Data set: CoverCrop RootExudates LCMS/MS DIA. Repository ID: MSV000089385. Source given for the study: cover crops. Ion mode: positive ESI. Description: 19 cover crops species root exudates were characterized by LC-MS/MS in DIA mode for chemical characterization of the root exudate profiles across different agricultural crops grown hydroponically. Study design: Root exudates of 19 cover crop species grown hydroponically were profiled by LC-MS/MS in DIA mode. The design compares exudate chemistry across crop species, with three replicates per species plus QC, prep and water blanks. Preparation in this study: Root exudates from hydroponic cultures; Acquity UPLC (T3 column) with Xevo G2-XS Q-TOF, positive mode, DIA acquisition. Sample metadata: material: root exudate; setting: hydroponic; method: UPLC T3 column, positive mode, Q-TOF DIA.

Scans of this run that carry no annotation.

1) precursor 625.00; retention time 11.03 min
(540.354 22)
(533.342 32)
(532.340 100)
(443.333 35)
(399.308 38)
(385.178 39)
(279.093 23)
(256.263 67)
(211.111 24)
(201.046 24)

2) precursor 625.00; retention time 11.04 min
(540.354 19)
(533.343 25)
(532.340 76)
(487.361 18)
(443.333 34)
(399.308 38)
(385.177 29)
(279.094 20)
(256.264 100)
(211.111 21)

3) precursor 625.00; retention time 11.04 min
(532.340 36)
(487.360 13)
(443.334 25)
(399.308 26)
(385.178 19)
(279.094 12)
(257.267 18)
(256.264 100)
(211.111 13)
(201.047 12)

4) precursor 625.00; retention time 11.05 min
(540.353 8)
(532.339 17)
(487.360 11)
(443.334 21)
(399.307 18)
(385.178 13)
(279.094 9)
(257.267 18)
(256.263 100)
(211.112 9)

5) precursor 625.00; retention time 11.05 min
(532.339 7)
(487.360 11)
(443.334 19)
(399.308 14)
(385.178 11)
(279.093 7)
(257.267 18)
(256.264 100)
(211.112 7)
(201.046 7)

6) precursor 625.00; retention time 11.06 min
(531.385 7)
(487.359 12)
(443.333 18)
(399.308 11)
(385.178 9)
(279.093 6)
(257.267 17)
(256.263 100)
(211.111 6)
(201.047 6)

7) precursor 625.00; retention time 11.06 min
(531.385 8)
(487.360 15)
(443.334 19)
(399.308 9)
(385.178 9)
(279.093 6)
(257.267 18)
(256.264 100)
(211.112 7)
(201.047 8)

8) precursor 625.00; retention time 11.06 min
(531.386 11)
(487.359 19)
(443.334 23)
(399.307 9)
(385.178 10)
(279.093 9)
(257.267 17)
(256.264 100)
(211.112 10)
(201.047 9)

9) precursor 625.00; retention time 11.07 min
(619.438 12)
(575.412 13)
(531.385 17)
(506.359 15)
(487.359 26)
(443.334 27)
(385.178 14)
(257.267 18)
(256.264 100)
(211.111 14)

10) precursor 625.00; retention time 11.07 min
(619.438 17)
(575.411 22)
(531.385 29)
(506.360 21)
(487.360 38)
(443.333 35)
(385.178 20)
(256.264 100)
(211.112 26)
(201.046 18)

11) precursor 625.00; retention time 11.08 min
(575.411 38)
(531.385 46)
(506.360 37)
(496.328 37)
(487.359 56)
(443.334 49)
(385.177 32)
(256.264 100)
(211.111 49)
(201.046 33)

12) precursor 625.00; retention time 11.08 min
(575.412 63)
(531.386 72)
(518.342 65)
(496.328 84)
(487.360 86)
(443.334 84)
(279.094 67)
(256.263 100)
(211.112 97)
(201.047 60)

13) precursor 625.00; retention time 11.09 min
(575.410 46)
(531.386 53)
(518.340 58)
(496.829 50)
(496.328 100)
(487.359 66)
(443.333 73)
(279.093 62)
(211.111 91)
(201.046 58)

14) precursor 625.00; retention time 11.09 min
(518.340 58)
(496.829 53)
(496.327 100)
(487.358 52)
(443.333 60)
(282.279 49)
(279.093 52)
(211.112 92)
(201.046 58)
(95.086 45)

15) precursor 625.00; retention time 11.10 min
(518.341 54)
(496.829 51)
(496.327 100)
(443.333 51)
(282.279 55)
(279.093 47)
(211.111 65)
(201.046 48)
(135.117 47)
(95.086 48)

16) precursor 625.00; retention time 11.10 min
(518.342 50)
(496.830 55)
(496.327 100)
(282.279 64)
(211.112 61)
(201.046 43)
(135.117 49)
(121.101 48)
(97.101 46)
(95.086 48)

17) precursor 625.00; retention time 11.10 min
(562.461 51)
(496.830 53)
(496.328 100)
(282.279 55)
(279.094 38)
(211.111 44)
(135.117 40)
(121.102 39)
(97.101 41)
(95.086 41)

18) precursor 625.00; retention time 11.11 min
(563.473 38)
(562.462 82)
(518.342 35)
(496.830 45)
(496.328 100)
(282.279 41)
(279.093 29)
(211.112 37)
(201.047 30)
(135.117 31)

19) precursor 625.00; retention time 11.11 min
(563.471 44)
(562.461 97)
(518.342 30)
(496.830 51)
(496.328 100)
(282.279 29)
(279.093 28)
(211.112 32)
(201.047 31)
(95.086 23)

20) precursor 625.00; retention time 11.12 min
(563.469 38)
(562.461 97)
(518.342 24)
(497.332 17)
(496.830 49)
(496.328 100)
(443.335 18)
(279.094 20)
(211.112 26)
(201.046 24)

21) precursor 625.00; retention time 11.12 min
(563.474 36)
(562.461 72)
(518.341 21)
(497.332 15)
(496.830 50)
(496.329 100)
(443.334 16)
(279.093 25)
(211.112 24)
(201.047 27)

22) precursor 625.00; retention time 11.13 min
(562.461 49)
(518.341 19)
(497.332 17)
(496.830 50)
(496.328 100)
(306.279 16)
(279.093 23)
(211.112 22)
(201.046 24)
(196.133 21)

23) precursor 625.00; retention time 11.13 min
(562.461 31)
(518.341 17)
(496.830 49)
(496.329 100)
(279.094 22)
(266.999 14)
(214.144 15)
(211.112 22)
(201.047 22)
(196.133 31)

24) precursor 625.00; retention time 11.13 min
(562.462 18)
(496.830 51)
(496.329 100)
(279.094 20)
(266.999 21)
(214.143 22)
(211.111 19)
(210.149 21)
(201.046 22)
(196.133 49)

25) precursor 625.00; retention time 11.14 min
(534.355 20)
(496.831 50)
(496.328 100)
(355.069 24)
(266.998 24)
(214.144 33)
(211.111 20)
(210.149 28)
(201.046 22)
(196.133 68)

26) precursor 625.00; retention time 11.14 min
(541.347 26)
(496.830 53)
(496.328 100)
(355.070 25)
(279.094 26)
(266.999 32)
(214.144 46)
(211.112 24)
(210.148 40)
(196.133 96)

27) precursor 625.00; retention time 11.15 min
(541.347 30)
(496.830 50)
(496.328 95)
(355.070 24)
(279.094 20)
(266.999 28)
(214.144 49)
(211.112 21)
(210.148 43)
(196.133 100)

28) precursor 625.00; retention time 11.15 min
(541.348 30)
(496.830 46)
(496.328 88)
(355.069 19)
(266.999 23)
(228.160 18)
(214.144 50)
(211.112 21)
(210.149 45)
(196.133 100)

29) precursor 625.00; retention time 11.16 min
(541.348 30)
(496.830 41)
(496.328 87)
(281.190 17)
(228.160 19)
(214.144 49)
(211.112 20)
(210.149 43)
(201.047 20)
(196.133 100)

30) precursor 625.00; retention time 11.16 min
(541.348 29)
(496.831 44)
(496.329 87)
(281.191 17)
(279.093 17)
(228.159 17)
(214.144 47)
(211.112 21)
(210.149 42)
(196.133 100)

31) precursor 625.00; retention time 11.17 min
(541.348 30)
(496.831 50)
(496.329 93)
(279.094 18)
(228.160 19)
(214.144 48)
(211.112 22)
(210.149 42)
(201.047 17)
(196.133 100)

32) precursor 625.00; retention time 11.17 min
(541.347 28)
(496.830 46)
(496.328 99)
(279.093 20)
(228.160 18)
(214.144 50)
(211.112 21)
(210.149 45)
(201.046 19)
(196.133 100)

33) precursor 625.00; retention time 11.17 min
(541.347 23)
(497.332 16)
(496.830 51)
(496.328 100)
(279.094 19)
(214.144 41)
(211.112 24)
(210.149 41)
(201.047 19)
(196.133 88)

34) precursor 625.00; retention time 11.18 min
(541.347 21)
(496.830 51)
(496.328 100)
(281.190 15)
(279.093 19)
(214.144 39)
(211.112 22)
(210.149 36)
(201.047 20)
(196.133 78)

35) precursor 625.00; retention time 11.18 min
(541.347 18)
(496.831 52)
(496.328 100)
(281.190 16)
(279.094 19)
(214.144 30)
(211.111 24)
(210.149 31)
(201.047 20)
(196.133 62)

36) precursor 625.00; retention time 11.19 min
(496.830 48)
(496.328 100)
(281.190 15)
(279.093 20)
(270.279 22)
(214.144 24)
(211.112 27)
(210.149 26)
(201.047 23)
(196.133 47)

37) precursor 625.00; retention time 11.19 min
(496.830 50)
(496.328 100)
(281.190 18)
(279.094 22)
(270.280 35)
(214.144 19)
(211.112 30)
(210.149 20)
(201.046 22)
(196.133 36)

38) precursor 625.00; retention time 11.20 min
(496.830 52)
(496.328 100)
(385.177 17)
(281.190 20)
(279.094 25)
(270.279 50)
(211.112 38)
(210.148 17)
(201.046 23)
(196.133 28)

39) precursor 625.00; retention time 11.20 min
(506.359 18)
(496.830 52)
(496.328 100)
(385.178 19)
(281.190 19)
(279.094 24)
(270.279 58)
(211.112 38)
(201.047 24)
(196.133 18)

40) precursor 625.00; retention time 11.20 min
(563.502 16)
(506.358 19)
(496.830 50)
(496.329 100)
(385.178 24)
(281.190 21)
(279.093 25)
(270.279 64)
(211.112 41)
(201.047 23)

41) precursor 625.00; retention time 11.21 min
(506.360 19)
(496.831 52)
(496.328 100)
(385.178 30)
(306.279 18)
(281.190 22)
(279.093 29)
(270.279 61)
(211.112 47)
(201.047 31)

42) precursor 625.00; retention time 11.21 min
(504.456 32)
(496.829 53)
(496.328 100)
(385.178 34)
(306.279 22)
(281.189 22)
(279.093 33)
(270.279 52)
(211.112 50)
(201.047 34)

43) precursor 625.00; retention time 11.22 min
(563.503 24)
(504.456 45)
(496.830 51)
(496.328 100)
(385.178 42)
(281.190 25)
(279.093 38)
(270.279 36)
(211.112 51)
(201.047 39)

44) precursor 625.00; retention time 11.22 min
(563.502 25)
(504.456 50)
(496.830 47)
(496.328 100)
(385.178 43)
(279.093 39)
(211.112 49)
(210.148 25)
(201.046 37)
(196.133 24)

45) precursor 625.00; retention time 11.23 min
(504.455 46)
(496.830 50)
(496.329 100)
(385.178 55)
(281.189 26)
(279.093 41)
(211.112 57)
(210.148 43)
(201.046 44)
(196.133 49)

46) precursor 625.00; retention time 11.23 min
(504.456 38)
(496.830 50)
(496.327 95)
(385.178 54)
(279.093 41)
(214.144 48)
(211.111 54)
(210.149 80)
(201.047 45)
(196.133 100)

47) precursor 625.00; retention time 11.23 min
(541.347 25)
(496.830 23)
(496.328 49)
(385.178 31)
(228.159 27)
(214.144 51)
(211.111 28)
(210.149 77)
(201.046 23)
(196.133 100)

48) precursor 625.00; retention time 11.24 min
(541.347 25)
(527.331 18)
(496.328 20)
(385.177 17)
(228.159 26)
(214.144 47)
(211.112 15)
(210.149 73)
(201.046 13)
(196.133 100)

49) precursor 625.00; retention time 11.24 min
(541.347 25)
(527.331 18)
(496.328 10)
(441.295 11)
(385.178 9)
(228.159 26)
(214.144 50)
(210.149 72)
(197.136 12)
(196.133 100)

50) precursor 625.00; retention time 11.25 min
(542.350 7)
(541.347 25)
(527.332 18)
(441.295 11)
(228.159 25)
(214.144 48)
(211.151 9)
(210.149 70)
(197.136 12)
(196.133 100)

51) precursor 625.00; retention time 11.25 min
(542.351 7)
(541.347 25)
(527.332 18)
(441.295 11)
(228.159 25)
(214.144 47)
(211.152 10)
(210.149 70)
(197.136 12)
(196.133 100)

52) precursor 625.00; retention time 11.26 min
(542.351 8)
(541.347 26)
(527.332 18)
(441.295 11)
(228.159 26)
(214.144 49)
(211.152 10)
(210.149 73)
(197.136 13)
(196.133 100)

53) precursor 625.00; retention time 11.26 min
(542.351 8)
(541.348 27)
(527.332 19)
(441.295 12)
(228.159 27)
(214.144 51)
(211.152 10)
(210.149 75)
(197.136 13)
(196.133 100)

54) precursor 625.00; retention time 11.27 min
(542.350 8)
(541.347 27)
(527.331 19)
(441.295 12)
(228.159 27)
(214.144 52)
(211.152 10)
(210.149 75)
(197.136 13)
(196.133 100)

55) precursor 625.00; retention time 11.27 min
(542.351 8)
(541.347 27)
(527.332 19)
(441.295 12)
(228.159 27)
(214.144 52)
(211.152 10)
(210.149 76)
(197.136 14)
(196.133 100)

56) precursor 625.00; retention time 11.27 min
(542.350 8)
(541.347 27)
(527.332 20)
(441.295 12)
(228.159 28)
(214.144 53)
(211.152 10)
(210.149 76)
(197.136 14)
(196.133 100)

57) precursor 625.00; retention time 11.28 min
(542.351 7)
(541.347 27)
(527.332 19)
(441.295 12)
(228.159 27)
(214.144 52)
(211.152 10)
(210.149 76)
(197.136 14)
(196.133 100)

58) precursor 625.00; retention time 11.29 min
(542.351 7)
(541.347 25)
(527.332 19)
(441.295 11)
(228.159 25)
(214.144 48)
(211.152 10)
(210.149 72)
(197.136 13)
(196.133 100)

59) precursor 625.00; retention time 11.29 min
(542.351 7)
(541.347 26)
(527.332 18)
(441.295 11)
(228.159 24)
(214.143 47)
(211.152 9)
(210.149 70)
(197.136 12)
(196.133 100)

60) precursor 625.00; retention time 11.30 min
(542.352 7)
(541.348 26)
(527.332 18)
(441.296 11)
(228.160 25)
(214.144 48)
(211.152 9)
(210.149 71)
(197.137 12)
(196.133 100)

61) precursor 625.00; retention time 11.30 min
(541.348 26)
(527.331 18)
(441.295 11)
(228.159 25)
(214.144 49)
(211.151 9)
(211.111 8)
(210.149 70)
(197.136 12)
(196.133 100)

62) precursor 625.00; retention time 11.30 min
(541.347 25)
(527.332 17)
(441.295 11)
(228.159 25)
(214.144 48)
(211.111 12)
(210.149 70)
(201.047 9)
(197.136 12)
(196.133 100)

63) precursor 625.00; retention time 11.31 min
(541.348 26)
(527.332 18)
(279.094 12)
(228.160 24)
(214.144 46)
(211.111 15)
(210.149 71)
(201.046 13)
(197.136 11)
(196.133 100)

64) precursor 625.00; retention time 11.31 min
(591.387 12)
(541.347 24)
(527.332 17)
(279.094 19)
(228.159 24)
(214.144 48)
(211.111 20)
(210.149 68)
(201.047 17)
(196.133 100)

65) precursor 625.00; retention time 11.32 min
(591.388 18)
(541.347 26)
(527.333 17)
(279.094 27)
(228.160 24)
(214.144 46)
(211.111 28)
(210.149 72)
(201.046 28)
(196.133 100)

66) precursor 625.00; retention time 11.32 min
(613.401 26)
(591.388 30)
(563.503 24)
(541.349 25)
(279.094 38)
(214.144 42)
(211.112 39)
(210.149 66)
(201.047 38)
(196.133 100)

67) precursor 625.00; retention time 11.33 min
(613.399 36)
(591.387 48)
(569.374 32)
(563.503 36)
(279.093 57)
(214.144 48)
(211.112 57)
(210.149 75)
(201.046 56)
(196.133 100)

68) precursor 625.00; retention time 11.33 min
(613.401 55)
(591.386 66)
(569.374 50)
(563.503 52)
(279.094 82)
(214.144 46)
(211.112 75)
(210.149 72)
(201.047 79)
(196.133 100)

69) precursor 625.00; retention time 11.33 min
(613.399 60)
(591.389 83)
(569.376 58)
(563.502 59)
(369.297 47)
(279.094 92)
(211.112 95)
(210.149 62)
(201.046 100)
(196.133 90)

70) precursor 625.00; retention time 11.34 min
(613.401 56)
(591.386 80)
(569.374 64)
(563.502 51)
(376.318 71)
(369.297 58)
(279.094 85)
(211.112 100)
(201.047 84)
(196.132 65)

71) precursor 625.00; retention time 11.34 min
(613.400 57)
(591.387 71)
(569.374 73)
(563.504 51)
(376.318 79)
(369.297 74)
(295.170 55)
(279.093 76)
(211.112 100)
(201.047 81)

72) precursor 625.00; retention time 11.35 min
(613.400 53)
(591.388 70)
(569.375 70)
(413.324 75)
(376.318 91)
(369.297 79)
(295.169 55)
(279.093 74)
(211.112 100)
(201.047 80)

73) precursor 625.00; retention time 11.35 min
(591.389 62)
(569.374 64)
(457.349 64)
(413.323 95)
(376.318 97)
(369.297 89)
(279.094 77)
(237.127 59)
(211.112 100)
(201.046 90)

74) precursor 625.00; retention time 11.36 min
(591.386 48)
(569.375 54)
(457.349 66)
(413.323 100)
(376.318 60)
(369.297 73)
(279.093 52)
(237.127 64)
(211.112 80)
(201.046 49)

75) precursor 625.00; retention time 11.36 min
(591.387 39)
(569.375 49)
(501.375 40)
(457.349 83)
(413.323 100)
(369.297 57)
(279.093 53)
(237.128 65)
(211.112 69)
(201.047 48)

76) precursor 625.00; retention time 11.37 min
(569.375 42)
(501.375 54)
(457.349 99)
(413.323 100)
(369.297 53)
(284.295 39)
(279.094 38)
(237.127 62)
(211.111 61)
(201.046 43)

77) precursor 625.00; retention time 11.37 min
(569.375 38)
(501.376 53)
(457.349 100)
(413.323 85)
(369.297 40)
(284.295 37)
(279.094 36)
(237.127 52)
(214.217 42)
(211.111 54)

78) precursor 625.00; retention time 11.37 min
(569.375 39)
(501.375 56)
(457.349 100)
(413.323 82)
(369.297 36)
(279.093 36)
(237.128 42)
(214.216 48)
(211.112 50)
(201.047 35)

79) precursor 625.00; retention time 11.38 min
(569.376 31)
(545.401 33)
(501.375 58)
(457.349 100)
(413.323 77)
(279.094 34)
(237.127 31)
(214.217 51)
(211.112 44)
(201.047 33)

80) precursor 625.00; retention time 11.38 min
(569.374 30)
(545.401 33)
(501.375 61)
(457.349 100)
(413.323 69)
(281.190 40)
(279.094 34)
(214.216 47)
(211.112 42)
(201.047 31)

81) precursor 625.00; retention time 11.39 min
(569.375 30)
(545.401 31)
(501.375 60)
(457.350 100)
(413.324 65)
(281.190 51)
(279.094 33)
(214.217 36)
(211.112 42)
(201.047 33)

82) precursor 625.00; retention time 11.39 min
(569.373 33)
(545.401 31)
(501.375 64)
(457.349 100)
(413.323 69)
(369.297 31)
(281.190 73)
(279.094 36)
(211.112 46)
(201.047 34)

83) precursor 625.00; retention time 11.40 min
(547.363 34)
(545.401 33)
(501.376 60)
(457.349 100)
(413.323 68)
(369.298 32)
(281.190 94)
(279.095 39)
(211.111 52)
(201.046 39)

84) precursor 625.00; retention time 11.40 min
(569.374 29)
(547.362 33)
(501.376 50)
(457.350 88)
(413.323 60)
(369.297 34)
(281.190 100)
(279.094 39)
(211.111 48)
(201.047 34)

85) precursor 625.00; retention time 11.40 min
(619.338 27)
(547.362 36)
(501.376 46)
(457.349 78)
(413.323 56)
(369.297 33)
(281.190 100)
(279.094 32)
(211.111 48)
(201.046 31)

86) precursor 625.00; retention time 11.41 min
(547.362 39)
(525.350 29)
(501.375 42)
(457.349 75)
(413.323 59)
(369.297 39)
(281.190 100)
(279.094 38)
(211.111 52)
(201.046 38)

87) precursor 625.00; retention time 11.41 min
(547.362 45)
(525.349 44)
(501.375 49)
(457.350 93)
(439.266 43)
(413.323 79)
(369.297 45)
(281.190 100)
(279.095 37)
(211.112 53)

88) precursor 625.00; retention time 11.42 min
(547.362 52)
(525.349 49)
(501.376 55)
(457.349 100)
(439.266 66)
(413.323 87)
(369.297 47)
(281.190 78)
(211.112 50)
(201.047 42)

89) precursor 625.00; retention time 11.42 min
(547.361 47)
(525.348 53)
(501.375 52)
(457.349 100)
(439.266 76)
(413.323 86)
(369.297 40)
(281.190 55)
(279.094 39)
(211.112 45)

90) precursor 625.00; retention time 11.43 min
(547.361 41)
(525.348 51)
(501.375 52)
(457.349 100)
(439.266 83)
(413.323 76)
(369.296 33)
(281.190 32)
(279.093 39)
(211.112 35)

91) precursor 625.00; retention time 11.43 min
(547.362 42)
(545.401 32)
(525.851 33)
(525.349 60)
(501.375 56)
(457.349 100)
(439.266 95)
(413.323 77)
(211.112 34)
(201.046 31)

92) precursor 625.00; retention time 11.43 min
(547.362 34)
(545.402 29)
(525.851 31)
(525.349 60)
(501.375 53)
(457.350 86)
(439.266 100)
(413.324 69)
(279.094 27)
(201.047 29)

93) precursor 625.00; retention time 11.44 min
(547.362 32)
(545.401 27)
(525.850 34)
(525.349 61)
(501.375 48)
(457.349 83)
(439.266 100)
(413.323 58)
(211.111 24)
(201.047 23)

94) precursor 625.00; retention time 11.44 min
(547.362 27)
(545.401 24)
(525.850 34)
(525.349 68)
(501.375 45)
(457.349 73)
(439.266 100)
(413.323 52)
(279.093 23)
(201.046 24)

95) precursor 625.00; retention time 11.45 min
(547.361 26)
(526.346 24)
(525.851 38)
(525.348 71)
(501.375 43)
(457.349 67)
(439.266 100)
(425.287 42)
(413.323 47)
(201.046 24)

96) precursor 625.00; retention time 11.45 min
(547.362 27)
(526.346 25)
(525.851 48)
(525.349 85)
(501.375 42)
(457.349 69)
(439.266 100)
(425.286 87)
(413.323 46)
(279.093 23)

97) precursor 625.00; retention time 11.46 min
(526.348 17)
(525.851 33)
(525.349 56)
(501.376 24)
(457.350 38)
(439.267 53)
(426.291 23)
(425.288 100)
(413.324 25)
(279.094 17)

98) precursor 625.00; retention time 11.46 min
(526.348 10)
(525.851 23)
(525.349 41)
(501.374 13)
(457.349 21)
(439.266 24)
(426.290 23)
(425.287 100)
(413.323 13)
(211.111 10)

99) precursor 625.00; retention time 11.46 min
(526.348 7)
(525.850 17)
(525.349 30)
(501.375 8)
(457.349 13)
(439.266 10)
(426.290 23)
(425.287 100)
(413.323 8)
(210.149 8)

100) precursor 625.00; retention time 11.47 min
(526.349 5)
(525.851 14)
(525.349 25)
(501.376 5)
(457.349 9)
(426.290 22)
(425.287 100)
(413.324 5)
(210.149 8)
(171.138 6)
